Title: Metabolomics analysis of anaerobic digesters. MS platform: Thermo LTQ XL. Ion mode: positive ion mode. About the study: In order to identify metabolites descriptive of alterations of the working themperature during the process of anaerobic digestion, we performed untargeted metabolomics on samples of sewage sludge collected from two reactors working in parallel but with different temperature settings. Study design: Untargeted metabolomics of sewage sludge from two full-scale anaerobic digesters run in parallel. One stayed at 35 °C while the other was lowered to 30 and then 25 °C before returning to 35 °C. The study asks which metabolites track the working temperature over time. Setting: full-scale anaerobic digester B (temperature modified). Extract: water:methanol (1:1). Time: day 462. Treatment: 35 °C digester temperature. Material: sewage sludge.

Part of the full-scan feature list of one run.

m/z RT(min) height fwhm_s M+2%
64.015 18.09 4.1e5 6 -
98.975 18.10 2.4e4 8 -
114.893 18.10 1.2e4 16 -
193.143 18.10 9.9e3 9 -
321.131 18.10 8.7e3 10 -
391.284 18.12 1.2e4 12 -
124.087 18.12 8.4e3 17 -
551.354 18.13 1.1e4 12 -
267.172 18.13 9.7e3 12 -
217.049 18.15 1.5e4 19 -
358.012 18.15 1.3e4 11 -
200.042 18.15 9.8e3 14 -
167.964 18.15 9.3e3 20 -
83.060 18.15 9.1e3 23 -
158.996 18.16 1.8e5 35 -
524.305 18.16 1.2e4 6 -
153.090 18.16 1.0e4 21 -
302.305 18.16 9.5e3 4 -
200.028 18.19 1.9e4 8 -
165.965 18.19 1.4e4 14 -
286.106 18.19 1.1e4 17 -
480.280 18.19 9.8e3 15 -
268.097 18.21 2.5e4 6 -
81.988 18.22 4.1e4 39 -
325.073 18.22 1.6e4 20 -
165.109 18.24 1.9e5 15 -
120.966 18.24 4.7e4 64 -
104.992 18.24 1.4e4 13 -
114.091 18.24 1.2e4 13 -
184.045 18.24 1.1e4 25 -
377.006 18.24 9.6e3 8 -
298.994 18.24 9.0e3 6 -
98.975 18.25 3.0e4 6 -
326.068 18.27 1.8e4 9 -
286.121 18.27 1.4e4 19 -
146.099 18.27 1.1e4 15 -
88.075 18.28 8.2e4 74 -
98.975 18.31 2.0e4 10 -
118.086 18.33 2.9e4 16 -
112.895 18.34 2.9e4 10 -
286.107 18.34 1.4e4 15 -
288.117 18.34 1.1e4 34 -
77.071 18.36 2.1e4 14 -
262.981 18.36 8.2e3 8 -
158.986 18.37 1.7e4 4 -
267.171 18.37 1.3e4 11 -
96.922 18.37 1.2e4 8 -
208.990 18.37 8.2e3 5 -
167.963 18.39 9.3e3 10 -
199.180 18.39 8.6e3 12 -
325.073 18.40 1.3e4 37 -
109.076 18.40 9.9e3 5 -
193.142 18.40 8.6e3 15 -
64.015 18.42 4.0e5 8 -
96.921 18.42 1.3e4 54 -
166.113 18.42 1.2e4 13 -
365.157 18.42 8.4e3 10 -
178.125 18.43 1.9e4 16 -
286.106 18.43 1.4e4 17 -
256.939 18.43 1.1e4 6 -
83.060 18.43 1.0e4 37 -
326.067 18.45 1.2e4 11 -
219.037 18.45 1.1e4 23 -
114.892 18.45 8.9e3 38 -
194.630 18.46 9.1e3 89 -
158.984 18.48 1.4e4 26 -
287.117 18.49 9.7e4 27 -
181.028 18.51 3.9e5 21 -
164.106 18.51 6.8e4 29 -
200.019 18.51 1.8e4 38 -
286.105 18.51 1.5e4 6 -
105.042 18.51 1.4e4 37 -
326.068 18.51 1.4e4 8 -
317.989 18.51 8.1e3 7 -
158.012 18.52 9.0e4 49 -
124.095 18.52 2.3e4 8 -
59.061 18.52 2.2e4 7 -
81.044 18.52 9.3e3 9 -
69.044 18.52 8.6e3 11 -
64.015 18.54 4.0e5 7 -
59.059 18.54 3.1e4 7 -
268.097 18.54 2.6e4 5 -
406.202 18.54 1.1e4 12 -
398.002 18.54 9.6e3 21 -
267.172 18.54 9.3e3 24 -
202.019 18.54 8.5e3 9 -
220.021 18.55 9.7e3 38 -
411.322 18.55 8.8e3 29 -
207.159 18.57 1.0e4 17 -
256.946 18.57 7.9e3 4 -
118.086 18.60 1.6e4 6 -
158.985 18.60 1.3e4 34 -
114.091 18.60 1.2e4 17 -
140.002 18.61 3.7e5 6 -
104.992 18.61 7.9e3 5 -
164.106 18.64 4.0e4 11 -
325.069 18.64 9.7e3 11 -
112.896 18.65 2.4e4 13 -
151.096 18.65 1.4e4 50 -
365.157 18.67 8.8e3 5 -
503.377 18.67 8.2e3 13 -
140.002 18.68 4.2e5 6 -
98.975 18.68 1.7e4 18 -
268.098 18.68 1.5e4 4 -
80.993 18.68 9.4e3 20 -
480.280 18.70 8.8e3 25 -
130.159 18.73 8.2e4 109 -
200.027 18.73 2.0e4 20 -
286.120 18.73 1.6e4 21 -
286.106 18.73 1.6e4 25 -
261.130 18.73 8.5e3 6 -
140.002 18.74 4.0e5 6 -
158.996 18.74 1.5e5 7 -
114.091 18.74 1.6e4 25 -
164.105 18.76 4.0e4 9 -
164.104 18.76 1.9e4 9 -
98.975 18.76 1.5e4 8 -
255.989 18.76 1.1e4 30 -
184.045 18.76 1.0e4 13 -
146.099 18.76 9.8e3 18 -
306.263 18.79 1.1e4 77 -
181.028 18.80 3.4e5 20 -
109.076 18.80 8.4e3 25 -
166.113 18.83 8.9e3 6 -
81.044 18.83 8.4e3 6 -
202.019 18.85 8.9e3 12 -
87.091 18.86 9.9e3 20 -
64.015 18.88 3.9e5 9 -
155.154 18.88 1.1e4 19 -
213.934 18.89 1.4e4 17 -
183.047 18.89 1.3e4 46 -
158.986 18.89 1.1e4 32 -
139.990 18.89 8.6e3 14 -
158.996 18.92 1.3e5 44 -
325.073 18.94 1.5e4 33 -
146.099 18.94 8.6e3 6 -
164.116 18.95 2.2e4 13 -
98.975 18.95 1.5e4 11 -
199.180 18.95 8.7e3 18 -
164.124 18.95 8.2e3 5 -
364.092 18.97 1.1e4 7 -
241.528 18.97 1.0e4 12 -
200.019 18.98 1.5e4 20 -
193.143 18.98 9.2e3 36 -
140.002 19.00 3.6e5 10 -
81.988 19.00 4.8e4 13 -
180.978 19.00 4.3e4 9 -
123.093 19.00 1.2e4 6 -
104.107 19.00 1.1e4 29 -
96.921 19.03 1.0e4 41 -
153.090 19.03 9.9e3 24 -
164.106 19.06 5.5e4 10 -
200.019 19.06 1.1e4 17 -
64.015 19.07 3.7e5 10 -
326.068 19.07 1.6e4 8 -
217.049 19.07 1.5e4 32 -
267.172 19.07 1.1e4 9 -
158.985 19.07 1.1e4 22 -
302.305 19.07 8.9e3 16 -
202.019 19.09 9.4e3 8 -
104.107 19.09 9.1e3 13 -
104.992 19.10 7.9e3 6 -
164.103 19.12 2.2e4 7 -
326.066 19.12 1.4e4 15 -
140.002 19.13 3.1e5 4 -
112.896 19.13 2.2e4 11 -
146.093 19.13 1.7e4 12 -
200.042 19.13 9.0e3 6 -
146.094 19.15 1.7e4 13 -
165.965 19.15 1.0e4 35 -
198.950 19.15 9.3e3 52 -
524.306 19.15 9.2e3 12 -
268.103 19.16 1.3e4 21 -
480.279 19.16 1.1e4 22 -
81.988 19.19 4.0e4 4 -
150.094 19.19 1.3e4 18 -
105.042 19.19 1.2e4 11 -
184.045 19.19 1.0e4 20 -
268.099 19.21 1.4e4 10 -
207.159 19.21 8.9e3 16 -
74.096 19.22 1.4e5 179 -
98.975 19.22 1.8e4 10 -
83.060 19.24 9.9e3 14 -
302.305 19.24 9.6e3 22 -
158.985 19.25 9.7e3 31 -
100.112 19.25 8.3e3 8 -
164.106 19.27 5.2e4 21 -
112.895 19.27 2.8e4 35 -
60.045 19.27 9.5e3 13 -
195.122 19.27 8.8e3 7 -
286.107 19.28 1.5e4 11 -
200.027 19.28 1.5e4 37 -
200.019 19.28 1.4e4 4 -
164.124 19.30 9.9e3 12 -
118.086 19.31 1.9e4 8 -
80.993 19.31 1.0e4 42 -
105.042 19.33 1.4e4 59 -
104.992 19.33 1.3e4 65 -
414.953 19.33 1.0e4 43 -
164.118 19.34 1.6e4 9 -
140.002 19.36 3.4e5 12 -
104.992 19.36 9.7e3 9 -
503.376 19.36 7.9e3 7 -
178.125 19.37 1.8e4 15 -
81.044 19.37 8.8e3 21 -
114.091 19.39 1.7e4 7 -
261.130 19.39 8.5e3 7 -
146.099 19.39 8.1e3 4 -
88.075 19.40 7.4e4 45 -
384.082 19.40 1.4e4 13 -
183.047 19.40 1.1e4 50 -
104.107 19.42 1.1e4 7 -
286.118 19.43 3.3e4 3 -
77.071 19.43 1.6e4 31 -
288.118 19.45 9.5e3 11 -
277.105 19.45 8.0e3 14 -
165.109 19.46 2.2e5 72 -
166.106 19.46 1.4e5 267 -
217.049 19.46 1.3e4 29 -
391.284 19.46 1.2e4 22 -
124.087 19.46 8.1e3 12 -
178.125 19.48 1.9e4 15 -
268.097 19.49 1.8e4 9 -
200.027 19.51 1.1e4 28 -
139.990 19.51 9.2e3 19 -
164.106 19.54 5.8e4 10 -
325.073 19.54 1.9e4 14 -
83.060 19.57 8.5e3 23 -
64.015 19.58 3.5e5 11 -
164.103 19.58 2.3e4 10 -
286.107 19.58 1.4e4 25 -
204.995 19.58 1.3e4 28 -
200.019 19.58 1.1e4 12 -
56.049 19.58 8.3e3 6 -
109.076 19.58 8.3e3 10 -
117.113 19.60 1.9e4 7 -
325.073 19.60 1.8e4 8 -
114.091 19.60 1.7e4 16 -
286.121 19.60 1.4e4 31 -
398.002 19.60 8.6e3 21 -
165.109 19.61 2.1e5 12 -
524.306 19.61 8.0e3 13 -
150.094 19.63 1.6e4 22 -
288.117 19.63 1.4e4 7 -
243.287 19.63 1.1e4 12 -
204.141 19.64 1.6e4 16 -
158.986 19.67 1.1e4 13 -
164.103 19.70 1.7e4 16 -
165.109 19.72 1.9e5 4 -
164.107 19.72 5.3e4 5 -
146.099 19.73 1.0e4 23 -
164.140 19.75 1.4e4 31 -
241.050 19.75 1.1e4 9 -
242.087 19.75 9.7e3 23 -
124.095 19.78 8.7e3 9 -
64.015 19.79 3.4e5 11 -
164.080 19.79 1.5e4 28 -
155.154 19.79 1.2e4 22 -
302.305 19.79 9.6e3 22 -
124.086 19.79 8.9e3 18 -
286.121 19.82 1.6e4 47 -
200.026 19.82 1.5e4 12 -
200.018 19.82 1.1e4 22 -
112.895 19.84 2.5e4 31 -
164.120 19.85 1.1e4 25 -
406.202 19.87 8.2e3 18 -
77.071 19.88 1.5e4 40 -
64.015 19.90 3.3e5 7 -
96.922 19.90 1.5e4 15 -
358.368 19.90 9.4e3 47 -
146.094 19.91 1.8e4 16 -
286.107 19.91 1.5e4 18 -
237.979 19.91 8.8e3 33 -
268.097 19.93 2.2e4 15 -
158.985 19.93 9.0e3 26 -
165.109 19.96 2.1e5 6 -
98.975 19.96 1.4e4 11 -
81.988 19.97 3.5e4 26 -
140.002 19.99 2.7e5 5 -
114.091 19.99 1.7e4 76 -
104.107 19.99 1.6e4 4 -
146.094 20.00 2.0e4 31 -
200.019 20.00 1.2e4 17 -
88.075 20.02 5.7e4 43 -
77.071 20.02 1.7e4 8 -
306.263 20.02 1.1e4 4 -
326.068 20.03 9.1e3 8 -
64.015 20.05 3.3e5 4 -
192.141 20.05 5.3e4 197 -
146.099 20.05 7.9e3 6 -
61.047 20.09 8.7e3 12 -
140.001 20.11 2.7e5 34 -
96.921 20.11 1.5e4 16 -
286.122 20.11 1.0e4 11 -
64.015 20.12 3.2e5 7 -
164.106 20.12 5.2e4 15 -
164.115 20.12 2.5e4 15 -
267.172 20.12 8.8e3 12 -
194.625 20.12 8.4e3 150 -
166.112 20.14 1.3e4 11 -
98.975 20.15 1.3e4 6 -
83.060 20.15 1.0e4 42 -
268.103 20.17 1.6e4 21 -
406.202 20.17 1.0e4 11 -
480.281 20.18 8.2e3 16 -
64.015 20.20 2.9e5 6 -
124.095 20.20 1.7e4 18 -
326.066 20.20 1.5e4 7 -
503.376 20.20 1.2e4 20 -
104.992 20.23 1.1e4 56 -
183.047 20.23 9.9e3 6 -
364.091 20.24 2.1e4 102 -
242.087 20.24 1.1e4 30 -
358.367 20.26 9.4e3 19 -
164.107 20.27 6.2e4 4 -
370.295 20.27 1.6e4 30 -
391.284 20.27 9.3e3 27 -
200.018 20.27 8.1e3 13 -
104.107 20.29 1.1e4 41 -
199.180 20.29 1.1e4 44 -
328.321 20.30 8.2e3 14 -
178.125 20.32 2.2e4 33 -
77.071 20.32 1.4e4 21 -
64.015 20.33 3.2e5 9 -
146.093 20.33 1.7e4 15 -
77.004 20.35 8.1e3 14 -
164.123 20.36 1.0e4 26 -
64.015 20.38 2.8e5 4 -
213.934 20.38 9.8e3 22 -
164.103 20.39 2.2e4 12 -
164.115 20.41 2.8e4 16 -
59.062 20.41 9.0e3 13 -
112.896 20.42 2.1e4 14 -
183.047 20.42 1.1e4 13 -
306.263 20.42 7.9e3 13 -
139.990 20.44 9.2e3 16 -
64.015 20.45 3.2e5 6 -
165.109 20.45 2.4e5 7 -
112.895 20.45 2.4e4 59 -
164.140 20.45 1.5e4 28 -
398.002 20.47 9.8e3 49 -
237.978 20.47 8.2e3 20 -
181.028 20.48 2.6e5 105 -
268.102 20.48 1.5e4 8 -
204.016 20.48 1.5e4 14 -
155.154 20.48 1.2e4 11 -
267.172 20.48 8.8e3 20 -
325.072 20.51 1.6e4 21 -
117.113 20.52 1.9e4 14 -
164.120 20.52 1.5e4 11 -
98.975 20.52 1.3e4 29 -
391.284 20.52 1.1e4 34 -
64.015 20.54 2.9e5 4 -
164.079 20.54 1.4e4 22 -
146.094 20.54 1.2e4 19 -
66.149 20.54 8.2e3 66 -
167.110 20.57 1.3e4 41 -
411.321 20.57 8.2e3 28 -
326.068 20.58 1.2e4 18 -
81.044 20.58 1.1e4 34 -
268.097 20.60 2.2e4 4 -
77.071 20.61 1.3e4 5 -
503.376 20.61 9.9e3 17 -
158.985 20.61 8.9e3 24 -
164.103 20.63 2.4e4 16 -
286.120 20.63 1.8e4 25 -
286.106 20.64 1.5e4 24 -
166.113 20.64 1.3e4 9 -
480.279 20.64 8.1e3 5 -
268.103 20.66 1.3e4 9 -
81.988 20.67 3.3e4 66 -
288.117 20.67 1.0e4 70 -
158.996 20.69 4.9e4 60 -
325.073 20.69 1.3e4 19 -
146.093 20.70 1.9e4 12 -
165.109 20.72 2.7e5 5 -
164.107 20.72 7.3e4 5 -
117.113 20.72 2.2e4 23 -
64.015 20.74 3.1e5 4 -
166.116 20.75 7.9e3 12 -
165.109 20.77 2.3e5 4 -
200.026 20.77 1.0e4 18 -
80.993 20.77 9.7e3 5 -
123.093 20.77 7.9e3 8 -
140.001 20.78 2.3e5 54 -
77.071 20.78 1.2e4 11 -
114.892 20.78 1.1e4 21 -
79.991 20.78 9.4e3 18 -
120.966 20.80 2.4e4 4 -
64.015 20.81 2.9e5 5 -
164.104 20.81 3.5e4 31 -
105.042 20.81 1.2e4 4 -
164.123 20.81 8.0e3 6 -
268.097 20.82 1.9e4 12 -
83.060 20.84 8.7e3 25 -
105.042 20.86 1.3e4 9 -
268.102 20.89 1.1e4 28 -
218.996 20.90 9.7e3 14 -
222.162 20.90 7.9e3 5 -
146.094 20.92 1.8e4 19 -
